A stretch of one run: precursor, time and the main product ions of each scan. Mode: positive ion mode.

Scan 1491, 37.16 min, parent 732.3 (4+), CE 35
mass  intensity
360.1  131
458.5  105
473.1  170
504.2  81
587.4  179
617.6  94
618.5  84
658.5  273
659.6  74
668.1  90
700.5  75
702.4  140
709.4  79
710.3  242
713.6  154
714.6  372
715.5  97
718.2  72
719.3  87
721.2  73
723.1  179
753.0  73
757.2  226
771.5  170
780.9  323
824.0  103
857.1  255
895.2  82
896.7  79
919.0  161
927.3  91
940.7  98
997.1  582
997.7  167
1078.8  999
1135.3  160

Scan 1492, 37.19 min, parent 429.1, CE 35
mass  intensity
318.9  58
341.1  999
358.7  136
410.4  79
411.2  98

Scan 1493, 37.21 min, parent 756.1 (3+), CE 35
mass  intensity
596.6  243
611.9  173
617.5  197
630.4  163
631.1  403
639.4  348
640.2  333
644.8  247
653.4  291
711.2  290
732.5  164
736.1  219
738.2  326
738.9  208
741.8  351
744.3  593
745.0  492
817.3  190
826.3  178
846.6  278
873.3  168
882.4  168
901.8  290
938.8  305
947.5  266
961.5  999
962.5  224
994.9  191
995.7  199
1004.0  269
1004.8  210
1020.9  335
1051.7  207
1052.6  214
1060.5  394
1061.2  262

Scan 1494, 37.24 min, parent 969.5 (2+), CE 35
mass  intensity
328.2  189
538.5  56
701.4  76
777.4  96
788.3  61
806.1  91
834.2  61
845.3  61
848.4  71
889.9  72
895.9  85
902.8  85
911.5  377
912.6  55
916.2  88
919.6  85
927.9  53
935.6  53
937.6  122
938.4  94
939.9  60
947.2  175
948.4  95
951.5  243
952.5  225
955.4  131
1079.6  72
1150.8  59
1158.0  56
1161.7  55
1237.8  130
1400.6  471
1401.6  218
1592.9  56
1610.9  999
1611.8  597

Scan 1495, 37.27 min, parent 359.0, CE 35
mass  intensity
129.1  20
175.1  38
212.2  41
213.0  24
225.1  42
227.1  22
230.1  21
244.1  41
245.1  54
265.1  36
268.0  42
269.0  135
270.0  216
271.1  87
285.9  22
287.0  30
288.0  42
297.2  21
298.1  20
299.1  22
311.2  33
313.1  30
314.1  24
315.0  56
318.1  31
323.1  59
327.0  108
330.7  44
338.9  49
340.4  197
341.2  999
342.2  115
344.9  27
349.7  30

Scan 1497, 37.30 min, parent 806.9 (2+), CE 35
mass  intensity
381.3  105
482.3  167
561.3  88
569.4  372
570.4  69
597.3  113
625.3  176
642.4  222
670.4  794
671.4  181
685.7  124
740.4  150
750.2  69
751.0  82
757.3  189
758.5  78
769.4  202
780.6  171
789.0  273
789.7  509
790.9  66
856.5  380
857.5  108
908.6  78
926.5  122
943.4  148
971.6  999
972.6  345
1027.6  85
1157.7  278
1158.7  127
1271.7  221
1272.8  87
1369.8  74
1386.7  459
1387.7  252

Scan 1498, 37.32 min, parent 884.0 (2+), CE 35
mass  intensity
600.4  290
628.3  332
629.4  120
666.5  187
711.3  247
749.5  110
773.1  97
781.4  95
782.3  620
810.8  110
840.5  474
841.5  199
853.5  112
856.7  97
858.5  220
861.8  162
862.6  205
864.9  95
865.5  144
866.3  472
867.3  136
869.6  161
909.7  816
910.7  343
1038.7  389
1039.7  173
1139.8  999
1140.8  342
1167.6  108
1238.6  112
1302.8  431
1303.9  189
1408.8  113
1505.8  166
1523.7  650
1524.8  487

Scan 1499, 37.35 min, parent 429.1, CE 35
mass  intensity
319.0  52
341.0  999
357.5  29
358.7  111
393.0  22
410.3  64
411.1  95

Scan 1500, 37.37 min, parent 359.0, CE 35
mass  intensity
147.1  21
175.2  52
201.0  26
212.1  51
225.0  36
229.0  25
244.1  28
245.0  35
262.3  23
268.0  46
269.1  101
270.1  215
271.0  70
272.4  25
287.0  23
288.0  34
299.1  35
311.3  40
313.2  53
314.2  37
315.0  58
316.2  22
317.1  22
318.0  22
323.0  53
327.0  74
329.1  27
331.2  46
339.1  38
340.4  213
341.2  999
342.3  71
343.1  27
344.9  31
358.8  80

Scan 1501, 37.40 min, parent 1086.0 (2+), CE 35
mass  intensity
477.3  29
893.4  38
939.0  20
946.5  66
947.6  33
964.6  999
996.3  21
1004.8  26
1007.6  38
1039.8  38
1048.7  77
1059.7  37
1067.9  49
1068.8  75
1164.8  31
1189.6  238
1190.7  112
1207.6  960
1278.8  39
1467.7  24
1595.9  35
1676.9  21
1694.8  106
1894.9  30

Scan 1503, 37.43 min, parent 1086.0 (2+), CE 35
mass  intensity
477.2  27
893.5  52
939.1  24
946.6  56
947.6  24
964.5  978
1005.0  31
1007.5  30
1039.5  26
1048.7  65
1059.7  30
1067.9  73
1068.7  84
1164.6  41
1189.6  205
1190.6  157
1207.6  999
1278.7  42
1467.8  28
1595.7  26
1676.8  31
1694.8  125
1895.1  41

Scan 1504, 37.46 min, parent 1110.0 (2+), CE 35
mass  intensity
505.4  129
629.3  142
668.6  256
711.0  129
781.5  126
802.6  103
811.2  124
811.9  999
928.2  116
944.6  91
974.7  88
990.2  183
1045.6  85
1061.4  95
1079.3  95
1087.9  275
1092.1  244
1092.9  289
1093.7  87
1174.7  216
1257.8  159
1258.8  86
1275.7  200
1438.9  279
1439.9  199
1523.8  124
1524.9  95
1551.8  662
1552.9  280
1715.0  317
1715.9  241
1815.9  122
1816.9  95
1873.0  98
1986.1  182
1987.2  157

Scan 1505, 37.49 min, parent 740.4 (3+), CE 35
mass  intensity
387.3  130
404.3  210
505.6  126
629.5  260
638.3  307
668.5  581
696.9  141
705.6  116
710.3  249
711.0  999
713.7  121
718.6  257
719.9  202
722.0  375
723.0  404
723.7  270
728.6  645
731.2  294
767.5  205
776.3  321
781.7  461
782.7  139
854.6  141
858.1  291
908.4  618
909.0  166
928.0  172
944.7  308
993.6  321
1002.2  204
1003.7  179
1017.9  151
1043.5  159
1045.6  125
1174.6  141
1257.7  202

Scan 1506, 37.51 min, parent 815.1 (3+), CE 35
mass  intensity
488.4  149
609.4  260
640.5  133
739.7  598
740.7  135
742.1  120
757.6  165
766.0  147
769.7  146
771.3  347
779.2  183
788.2  257
794.7  259
796.7  504
797.5  505
798.5  314
802.8  212
803.5  999
844.5  353
845.2  257
846.4  141
892.2  190
894.1  624
918.5  157
959.5  517
960.2  432
975.6  290
986.3  217
1041.6  217
1052.1  295
1052.7  138
1078.0  148
1108.7  501
1109.3  646
1217.9  137
1337.9  124

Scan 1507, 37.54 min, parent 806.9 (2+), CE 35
mass  intensity
357.3  144
381.3  112
447.3  99
561.3  259
569.4  453
597.5  145
600.0  108
625.6  120
642.4  146
660.5  153
670.4  999
685.2  106
740.3  186
743.5  102
751.1  122
757.4  212
769.7  230
779.9  159
780.6  124
785.0  177
788.4  453
789.4  750
790.3  166
856.6  572
908.4  194
926.6  136
943.4  156
971.6  837
1027.6  118
1038.7  228
1039.8  162
1157.7  458
1198.7  229
1199.6  112
1271.7  191
1386.7  601

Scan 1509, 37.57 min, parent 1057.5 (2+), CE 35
mass  intensity
847.9  21
889.5  102
890.5  54
893.4  38
907.5  931
939.1  58
947.9  23
996.4  34
1005.0  67
1007.4  31
1020.7  38
1024.9  21
1026.3  35
1030.9  21
1039.6  91
1040.4  81
1094.6  24
1107.5  20
1189.6  233
1190.6  117
1207.6  999
1208.5  29
1221.7  30
1595.8  31
1694.9  102
1894.6  21

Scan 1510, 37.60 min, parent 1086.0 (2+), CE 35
mass  intensity
477.4  30
738.5  22
802.5  27
822.3  34
893.7  41
946.6  71
964.0  119
964.7  901
972.6  25
995.4  21
996.1  28
1002.6  21
1007.4  33
1023.9  26
1033.1  37
1033.9  24
1046.0  36
1047.1  23
1048.7  76
1050.0  21
1055.1  33
1059.9  31
1064.5  48
1067.5  92
1068.5  245
1069.6  61
1072.1  28
1164.7  49
1189.6  216
1190.6  108
1204.4  24
1207.6  999
1278.6  61
1595.7  31
1695.0  94
1894.6  34

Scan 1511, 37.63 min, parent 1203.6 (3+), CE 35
mass  intensity
1105.8  134
1111.4  281
1112.2  112
1117.4  178
1132.0  113
1147.2  141
1150.2  110
1158.8  129
1159.6  110
1165.4  118
1170.8  385
1171.8  261
1174.7  181
1180.5  125
1182.9  112
1186.4  600
1288.8  146
1289.6  109
1332.6  110
1361.4  231
1404.7  323
1452.7  147
1461.7  659
1462.5  110
1518.2  412
1532.9  131
1552.8  278
1553.5  134
1561.3  112
1562.0  999
1602.3  112
1603.3  160
1611.3  599
1612.0  143
1666.7  217
1675.0  158

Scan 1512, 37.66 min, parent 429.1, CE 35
mass  intensity
318.9  67
340.6  90
341.2  999
357.2  25
358.2  58
358.8  76
410.2  51
411.2  131

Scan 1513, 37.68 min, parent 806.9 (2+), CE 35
mass  intensity
448.3  160
482.5  150
561.3  229
569.4  269
597.4  150
600.0  214
625.4  177
642.6  182
660.5  139
670.4  727
685.2  188
750.3  135
757.5  206
758.5  162
760.0  128
769.3  160
778.5  135
788.2  325
788.9  309
789.5  869
792.4  230
856.5  467
908.2  157
925.8  153
943.5  183
953.5  135
971.6  999
1038.8  284
1042.6  133
1044.6  140
1157.7  331
1198.7  180
1199.8  185
1254.7  139
1271.6  203
1386.8  532

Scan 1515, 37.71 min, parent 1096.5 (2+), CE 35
mass  intensity
393.4  27
508.3  27
514.3  26
595.3  28
613.4  61
694.3  53
712.4  96
713.4  23
759.5  30
784.7  48
793.4  36
811.4  74
855.7  29
872.5  25
925.6  34
943.6  72
944.6  30
971.5  44
1014.5  29
1024.5  83
1025.6  22
1042.5  292
1043.6  74
1053.7  36
1078.8  42
1079.7  28
1150.7  999
1151.7  343
1221.8  189
1222.8  78
1381.8  348
1382.9  154
1481.0  189
1482.0  109
1580.0  60
1581.0  37

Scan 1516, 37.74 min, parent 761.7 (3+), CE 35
mass  intensity
504.5  58
555.1  58
587.7  90
596.7  170
605.4  97
606.0  113
639.6  56
653.2  207
662.4  123
710.6  65
711.4  89
719.5  75
741.2  147
743.4  71
744.3  151
745.1  65
750.2  744
751.0  59
846.6  72
881.9  72
890.8  112
948.3  75
956.4  110
961.6  485
962.7  80
994.9  67
995.5  57
1004.0  164
1013.0  225
1020.7  90
1029.4  66
1051.8  129
1060.1  100
1060.8  370
1069.5  999
1074.6  180

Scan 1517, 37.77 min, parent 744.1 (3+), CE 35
mass  intensity
575.9  116
593.4  164
601.6  103
629.5  101
650.0  126
658.2  215
672.1  137
699.6  118
707.5  94
709.6  122
711.5  239
713.4  124
714.6  111
721.4  168
723.7  214
725.4  281
726.3  650
727.8  172
728.6  101
730.1  102
731.2  107
732.4  292
733.4  195
734.6  141
758.6  213
780.2  247
833.4  134
845.7  175
898.5  106
932.6  160
951.2  119
985.3  97
999.7  145
1008.8  999
1031.7  118
1045.7  177

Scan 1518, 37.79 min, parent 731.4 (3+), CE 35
mass  intensity
504.4  79
521.9  185
566.9  403
576.0  999
586.7  81
609.0  103
650.3  90
666.9  96
670.8  138
678.3  124
685.0  115
691.5  206
695.1  146
696.0  231
699.9  95
700.8  160
703.7  101
709.3  107
710.4  107
712.6  128
713.4  786
714.3  369
716.5  123
718.8  104
719.7  89
721.8  286
811.5  147
880.4  150
916.2  149
961.7  118
983.6  78
1024.5  87
1042.5  661
1046.5  82
1132.8  95
1150.8  230

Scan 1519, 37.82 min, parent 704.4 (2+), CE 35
mass  intensity
488.3  402
549.3  330
561.4  173
572.2  194
582.4  196
590.0  164
602.4  388
608.2  183
610.7  218
614.7  411
618.7  237
627.5  309
639.9  236
644.3  631
645.5  348
647.1  209
653.4  225
668.0  327
669.2  168
673.6  225
682.2  200
685.7  626
686.5  999
687.4  378
688.8  211
689.9  263
692.2  214
694.7  247
695.6  871
735.5  159
745.5  175
746.6  169
763.6  784
764.7  196
1007.7  536
1120.5  163

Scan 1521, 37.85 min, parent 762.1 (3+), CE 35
mass  intensity
504.5  82
596.8  224
597.6  121
605.8  322
639.5  107
644.4  89
645.0  78
653.7  389
662.4  246
710.9  99
720.1  154
741.9  119
744.0  132
744.7  188
749.8  81
750.5  999
834.3  115
846.6  152
891.0  86
938.7  88
956.4  128
961.6  759
962.6  222
995.8  110
1004.1  244
1004.7  173
1012.6  130
1013.4  379
1021.0  129
1052.3  123
1060.5  326
1061.3  398
1069.5  962
1070.2  579
1074.7  216
1109.7  89

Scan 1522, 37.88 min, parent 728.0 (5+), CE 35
mass  intensity
380.1  373
503.3  302
556.6  999
648.9  999
655.3  218
656.0  481
677.2  607
684.6  305
688.0  338
692.1  219
693.6  385
705.5  336
706.5  329
709.2  473
709.9  748
710.5  919
711.6  675
714.4  343
716.2  900
717.4  506
718.6  511
719.7  245
754.4  384
758.4  358
759.8  323
762.5  316
780.1  314
786.2  251
811.0  308
818.8  247
902.7  659
931.4  269
948.6  300
954.4  432
960.6  754
983.3  365

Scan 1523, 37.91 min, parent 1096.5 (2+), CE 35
mass  intensity
514.3  38
613.4  99
684.5  33
694.4  41
712.4  86
713.4  38
784.3  56
811.5  70
925.5  31
943.6  68
986.2  32
1024.5  115
1025.6  69
1041.8  34
1042.6  266
1043.7  81
1047.8  41
1053.6  50
1066.3  36
1075.1  37
1078.2  33
1079.0  110
1079.8  89
1150.7  999
1151.8  371
1221.8  210
1222.8  91
1364.8  55
1381.8  376
1382.9  127
1408.8  32
1480.9  238
1482.0  122
1580.0  65
1581.0  42
1684.8  44

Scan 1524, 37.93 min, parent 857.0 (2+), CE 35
mass  intensity
345.3  705
384.2  253
485.4  471
503.3  539
598.2  255
616.4  776
699.1  308
729.5  519
735.0  307
735.7  181
744.0  215
826.0  245
839.0  999
839.7  609
842.5  275
957.8  206
966.5  181
984.5  597
996.6  219
1014.7  803
1079.6  301
1097.5  672
1143.7  650
1144.8  218
1192.6  200
1210.7  537
1272.7  528
1293.8  339
1311.8  465
1350.7  939
1351.8  280
1368.9  520
1452.0  273
1469.8  510
1470.9  178
1487.0  239

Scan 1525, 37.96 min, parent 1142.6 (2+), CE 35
mass  intensity
617.6  203
823.8  190
834.8  195
846.0  160
846.8  373
847.7  186
891.3  341
910.4  291
938.4  725
939.5  287
948.2  220
970.0  187
970.8  189
979.4  218
1004.5  231
1013.1  175
1029.5  568
1068.8  163
1097.1  231
1107.7  172
1109.9  230
1110.9  173
1111.9  191
1114.8  166
1120.5  362
1124.6  612
1125.2  635
1125.9  427
1346.8  814
1347.7  283
1438.8  426
1461.9  273
1668.0  166
1819.0  539
1820.1  999
1821.2  529

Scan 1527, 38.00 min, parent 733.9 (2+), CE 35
mass  intensity
480.3  40
487.5  47
496.1  35
536.8  61
545.3  47
546.2  44
554.6  53
575.5  182
579.3  168
593.5  44
602.3  35
603.0  50
610.0  125
611.3  53
612.0  57
618.9  216
620.4  95
645.7  113
650.3  94
651.0  64
654.6  263
659.4  519
668.4  999
669.1  40
707.4  72
716.2  60
757.5  58
822.5  73
858.6  36
921.6  134
973.6  70
987.7  40
1034.7  161
1072.5  54
1102.7  48
1149.7  102

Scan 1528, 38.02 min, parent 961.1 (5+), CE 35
mass  intensity
554.3  39
588.5  34
604.0  80
604.7  38
653.7  174
746.7  213
747.6  34
810.7  49
854.0  51
854.7  44
903.5  277
911.1  143
911.8  136
928.9  37
935.4  50
938.1  52
939.0  39
941.8  82
943.9  37
1075.1  49
1076.7  38
1079.7  40
1126.9  36
1144.3  131
1148.7  214
1166.7  64
1172.2  44
1173.2  53
1176.9  108
1203.6  60
1204.3  999
1237.5  45
1266.3  39
1304.3  74
1384.7  34
1594.9  65

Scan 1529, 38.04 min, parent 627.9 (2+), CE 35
mass  intensity
247.2  254
311.2  82
375.2  485
412.2  119
464.0  255
488.4  297
505.1  137
507.3  258
513.3  144
533.1  132
540.5  165
545.4  169
554.3  110
583.2  97
592.4  77
601.4  266
607.2  84
609.0  316
609.9  440
610.7  105
611.6  87
612.6  135
615.3  81
617.8  118
618.4  129
619.1  560
730.5  490
749.3  184
767.5  429
843.6  138
862.4  559
880.5  766
944.6  340
990.6  78
1008.5  999
1107.7  800

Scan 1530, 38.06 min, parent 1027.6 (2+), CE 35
mass  intensity
360.3  123
475.3  417
581.4  108
588.4  429
716.5  798
717.6  101
829.6  646
830.6  111
942.7  999
943.7  188
1009.3  102
1010.0  303
1010.8  213
1094.6  149
1095.8  146
1112.8  262
1155.8  344
1207.7  213
1208.7  118
1225.7  165
1226.9  189
1320.8  274
1321.8  112
1338.8  177
1340.9  175
1448.8  140
1455.9  501
1457.0  141
1467.1  182
1561.9  193
1562.9  166
1579.9  267
1580.9  108
1656.1  101
1694.9  147
1881.1  114

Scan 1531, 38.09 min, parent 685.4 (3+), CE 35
mass  intensity
475.3  999
556.8  188
563.3  234
571.0  304
581.4  211
587.9  303
588.6  373
603.5  202
605.1  175
613.4  731
614.1  184
626.2  187
648.3  270
649.2  255
657.4  237
660.9  324
663.7  286
665.0  250
666.6  323
667.4  785
668.4  959
669.9  900
673.8  286
676.3  402
716.7  812
734.0  325
777.9  399
781.7  179
790.5  680
829.5  553
847.7  177
905.4  370
914.6  274
1112.9  412
1207.6  195
1225.7  379

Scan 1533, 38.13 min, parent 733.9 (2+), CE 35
mass  intensity
480.3  45
487.4  44
522.9  41
536.8  69
554.7  51
561.4  33
575.4  176
579.5  142
601.2  33
602.7  57
604.7  32
609.9  113
611.0  47
611.9  65
619.0  251
620.5  75
645.4  89
646.2  31
650.7  123
654.5  251
659.5  519
668.4  999
707.5  60
716.2  63
757.5  48
804.6  30
822.5  74
858.6  30
888.7  36
921.5  122
973.7  58
987.7  47
1034.8  151
1072.6  46
1102.8  46
1149.7  80

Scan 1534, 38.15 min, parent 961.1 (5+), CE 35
mass  intensity
604.0  88
653.4  88
654.2  69
702.3  56
746.7  198
846.6  43
854.2  54
854.8  42
903.0  230
903.7  218
910.8  49
911.4  211
912.3  65
939.0  46
941.9  78
943.8  45
944.8  42
1076.5  43
1079.2  51
1144.2  186
1148.4  202
1149.2  89
1160.9  57
1172.2  53
1173.2  54
1176.5  50
1177.3  60
1203.8  561
1204.4  999
1205.4  53
1237.4  91
1266.3  68
1304.4  117
1384.9  58
1435.1  48
1594.8  132

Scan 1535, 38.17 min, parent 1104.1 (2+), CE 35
mass  intensity
933.3  150
940.9  175
958.4  105
966.7  100
974.4  167
983.2  124
989.0  130
989.9  132
990.6  103
1025.9  120
1030.5  186
1031.5  157
1038.5  122
1039.3  459
1040.6  100
1046.0  252
1047.1  150
1048.0  577
1054.6  232
1055.3  165
1056.4  199
1063.6  146
1073.5  162
1078.1  147
1081.5  355
1082.4  180
1086.1  328
1086.7  439
1087.4  999
1090.4  353
1150.7  457
1151.7  181
1177.6  106
1389.8  109
1395.7  159
1396.8  117

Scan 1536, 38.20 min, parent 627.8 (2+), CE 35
mass  intensity
247.0  185
311.1  90
375.2  318
412.4  97
487.0  113
488.4  106
505.0  93
513.1  175
525.2  124
541.1  109
554.5  115
568.1  106
569.4  89
581.0  197
583.3  104
584.2  88
591.1  211
599.6  112
601.5  153
606.1  128
606.9  156
609.4  999
610.5  550
613.4  122
618.0  126
619.0  331
730.5  311
749.4  90
767.3  278
826.1  125
862.5  188
880.6  603
944.8  322
1008.6  592
1089.9  91
1107.7  620

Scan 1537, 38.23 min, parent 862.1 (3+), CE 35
mass  intensity
544.3  36
661.1  63
691.4  51
741.7  37
742.5  97
748.4  30
760.6  56
791.1  28
797.9  53
798.6  115
804.4  39
807.0  999
807.8  150
808.8  30
831.5  58
840.1  29
841.4  128
843.6  136
844.6  57
845.7  41
849.7  29
913.0  143
918.5  51
922.6  29
947.8  49
954.5  60
962.7  104
972.5  496
973.7  49
1046.6  35
1170.1  43
1174.8  100
1219.7  255
1220.4  48
1466.8  28
1579.8  30

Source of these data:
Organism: Homo sapiens
Acquired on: Thermo LTQ XL
Study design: In-gel proteomic characterization of pooled exercise-induced sweat to deepen coverage of the sweat protein content. Pooled sweat was separated on two SDS-PAGE gels with different loading (peptide-based vs protein-based), and gel slices were analysed.
Preparation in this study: Sweat pooled, frozen, lyophilized; SDS-PAGE in 2 gels (175 ug peptides or 2 ug protein), slices excised, in-gel digested, reversed-phase nanoLC-MS/MS (Easy-Spray PepMap) on LTQ XL.
This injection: treatment: exercise on treadmill; fraction: gel slice H; method: gel loaded with 2ug_Protein; material: sweat
Dataset: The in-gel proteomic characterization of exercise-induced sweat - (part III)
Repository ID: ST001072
